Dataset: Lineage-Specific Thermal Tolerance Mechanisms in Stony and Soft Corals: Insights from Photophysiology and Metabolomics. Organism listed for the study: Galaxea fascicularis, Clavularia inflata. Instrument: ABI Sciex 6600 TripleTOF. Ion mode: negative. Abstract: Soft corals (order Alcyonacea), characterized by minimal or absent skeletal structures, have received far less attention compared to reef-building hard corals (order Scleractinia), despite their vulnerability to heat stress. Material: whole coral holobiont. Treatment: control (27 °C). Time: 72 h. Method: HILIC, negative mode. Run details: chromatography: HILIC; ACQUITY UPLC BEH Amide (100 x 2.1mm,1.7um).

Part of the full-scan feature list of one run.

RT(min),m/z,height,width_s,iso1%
1.43,878.594,9.5e3,8,50
1.43,375.214,8.5e3,29,-
1.43,601.301,8.2e3,4,33
1.43,245.027,7.5e3,8,-
1.43,325.081,2.9e3,24,-
1.43,1067.557,2.1e3,3,-
1.44,626.316,8.8e3,8,-
1.44,1069.573,8.4e3,8,58
1.44,1043.562,6.4e3,7,55
1.44,286.091,4.8e3,14,-
1.44,905.541,4.3e3,22,-
1.44,603.341,4.2e3,7,-
1.44,649.328,4.0e3,6,-
1.44,350.089,3.9e3,14,-
1.44,675.343,3.8e3,7,-
1.44,273.074,3.7e3,9,-
1.44,369.075,2.4e3,21,-
1.44,175.049,2.1e3,19,-
1.46,621.290,2.7e4,7,36
1.46,395.239,1.9e4,15,-
1.46,268.080,1.4e4,28,-
1.46,599.297,9.5e3,19,-
1.46,840.545,9.5e3,4,42
1.46,812.539,8.3e3,3,-
1.46,719.204,3.1e3,7,-
1.47,253.028,8.8e3,27,-
1.47,267.144,6.0e3,39,-
1.47,708.499,5.2e3,7,56
1.47,387.093,5.1e3,25,-
1.47,391.209,4.5e3,17,-
1.47,819.479,4.1e3,9,-
1.47,244.024,4.0e3,23,-
1.47,174.042,3.8e3,20,-
1.47,211.132,2.7e3,8,-
1.47,263.022,2.7e3,29,-
1.47,629.312,2.5e3,7,-
1.47,730.461,2.1e3,15,-
1.48,390.100,9.3e3,6,-
1.48,528.297,3.9e3,5,-
1.48,578.308,3.8e3,9,-
1.48,667.326,3.0e3,4,-
1.49,551.281,8.8e3,12,-
1.51,266.149,1.2e4,71,-
1.52,527.289,1.9e4,10,28
1.52,554.306,1.6e4,11,-
1.52,515.315,9.3e3,9,-
1.52,175.018,7.1e3,13,-
1.52,804.555,6.3e3,9,52
1.52,277.214,4.1e3,9,-
1.52,363.178,4.1e3,43,-
1.52,919.533,2.3e3,11,-
1.52,591.204,1.9e3,6,-
1.53,551.336,3.1e4,8,27
1.53,524.271,1.3e4,9,-
1.53,595.326,1.3e4,6,31
1.53,552.337,9.5e3,10,-
1.53,655.327,6.9e3,21,34
1.53,553.288,6.7e3,9,-
1.53,970.529,5.6e3,15,-
1.53,216.033,5.3e3,24,-
1.53,619.326,3.7e3,5,-
1.53,271.055,3.3e3,10,-
1.53,587.300,2.7e3,5,-
1.53,279.231,2.5e3,18,-
1.54,75.009,5.0e3,29,-
1.54,872.591,3.9e3,8,-
1.54,274.054,3.0e3,12,-
1.54,635.262,2.0e3,5,-
1.55,1021.553,1.9e4,28,59
1.55,103.003,1.8e4,30,-
1.55,558.289,1.4e4,10,52
1.55,593.309,1.3e4,7,30
1.55,1023.575,1.1e4,5,48
1.55,685.299,9.7e3,7,33
1.55,895.572,6.4e3,5,-
1.55,419.252,5.6e3,6,-
1.55,893.555,3.6e3,3,-
1.55,653.307,3.0e3,6,-
1.55,533.268,2.8e3,7,-
1.55,894.575,2.7e3,6,-
1.55,725.277,2.5e3,9,-
1.55,335.070,2.3e3,9,-
1.55,188.026,2.3e3,16,-
1.55,186.039,2.2e3,15,-
1.57,489.302,2.8e4,9,29
1.57,993.536,2.8e4,42,-
1.57,253.091,2.8e4,22,13
1.57,525.274,2.0e4,11,43
1.57,549.317,1.9e4,11,40
1.57,523.253,1.8e4,11,-
1.57,1061.560,1.7e4,28,56
1.57,967.511,1.5e4,33,-
1.57,552.293,1.4e4,11,33
1.57,1035.543,1.1e4,13,59
1.57,346.076,1.1e4,29,-
1.57,969.522,9.9e3,17,-
1.57,681.362,7.0e3,3,-
1.57,610.317,7.0e3,11,54
1.57,847.512,6.4e3,5,59
1.57,896.591,6.0e3,7,-
